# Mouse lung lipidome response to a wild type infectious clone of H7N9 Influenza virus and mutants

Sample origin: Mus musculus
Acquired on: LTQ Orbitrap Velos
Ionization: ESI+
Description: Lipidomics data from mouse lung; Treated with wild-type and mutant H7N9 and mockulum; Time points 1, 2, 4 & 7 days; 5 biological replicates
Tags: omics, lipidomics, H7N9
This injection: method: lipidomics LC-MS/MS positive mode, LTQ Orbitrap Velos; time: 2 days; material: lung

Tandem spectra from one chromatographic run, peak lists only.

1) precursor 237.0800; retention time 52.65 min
**Strong [over 50%]** 116.9682 195.0360 237.0794
**Weak [up to 15%]** 134.9787

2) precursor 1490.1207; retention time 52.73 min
**Strong [over 50%]** 732.6527 733.6250 758.6458 759.6082
**Weak [up to 15%]** 746.6772 747.6837 772.6058 773.6320 915.6290 916.7479 941.7126 942.7318 1432.2633

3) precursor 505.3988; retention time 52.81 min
**Strong [over 50%]** 283.0515 417.1604 460.4323 487.4578
**Medium [15 to 50%]** 184.1332 281.0602 282.1798 353.3803 442.3176 445.4614 459.5396 469.5146 470.4708 486.5635 488.4874 489.1104 497.2168
**Weak [up to 15%]** 235.2434 375.3285 443.4747 444.4602 462.5521

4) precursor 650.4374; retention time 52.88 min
**Strong [over 50%]** 184.0278
**Medium [15 to 50%]** 587.5620 594.2097 632.4766
**Weak [up to 15%]** 265.2507 339.3774 340.2874 590.5923 605.6487 614.8524 633.6096

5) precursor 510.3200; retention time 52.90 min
**Strong [over 50%]** 465.3240 492.4055
**Medium [15 to 50%]** 184.0048 447.3978 493.3577
**Weak [up to 15%]** 283.2669 450.3203 451.2355 452.3465 454.2920 455.3221 466.3295 474.2966 475.4716 494.1316

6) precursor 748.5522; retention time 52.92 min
**Strong [over 50%]** 364.2421 388.2724
**Medium [15 to 50%]** 184.0147 385.2642 730.5028
**Weak [up to 15%]** 361.2748 362.2543 390.2671 607.5466 688.5522 689.5090

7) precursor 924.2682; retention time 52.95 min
**Strong [over 50%]** 355.1868 429.1508 889.4197
**Medium [15 to 50%]** 341.0693 371.1724 552.4939 864.7157 888.6879
**Weak [up to 15%]** 207.0926 284.0783 300.1876 445.1560 501.9003 519.3606 526.3975 738.4993 776.9761 788.6178 803.6842 826.2906 841.2545 906.3137

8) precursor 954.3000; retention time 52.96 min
**Strong [over 50%]** 357.1699 429.1903 431.1729 891.1315
**Medium [15 to 50%]** 281.1360 282.0579 355.2560 356.1371 371.2450 430.2089 445.1508 447.2444 504.2835 612.7445 614.5242 792.7848 874.8907 936.8324
**Weak [up to 15%]** 299.1450 373.1965 630.6998 889.8159

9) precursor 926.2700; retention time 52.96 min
**Strong [over 50%]** 891.2708
**Medium [15 to 50%]** 355.0674 780.6317
**Weak [up to 15%]** 338.7173 356.0758 357.1482 371.0950 371.9164 429.1543 430.0218 431.1723 478.1987 503.2144 521.1094 546.5157 592.3405 682.4635 797.7108 814.4276 863.8723 866.5815 908.1334

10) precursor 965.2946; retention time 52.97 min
**Strong [over 50%]** 709.4291 781.7013 782.7023 947.8439
**Medium [15 to 50%]** 455.2831 539.5348 640.4288 723.4708 742.5203 784.2881 800.3696 811.6925 825.5417 877.6738 905.6318 906.4099 920.6351 928.8770 930.0369 938.4714 946.7688 949.3821

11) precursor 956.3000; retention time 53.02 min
**Strong [over 50%]** 357.0771 431.2133 893.2942
**Medium [15 to 50%]** 343.0037 356.1338 358.1882 371.1833 373.1544 429.0721 430.0773 432.1167 433.1978 448.1863 613.8364 614.6603 630.6464 780.7517 898.0175 938.6149
**Weak [up to 15%]** 449.3653 505.0381 759.6538

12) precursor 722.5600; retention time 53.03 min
**Strong [over 50%]** 184.0732
**Medium [15 to 50%]** 185.0768
**Weak [up to 15%]** 186.0775
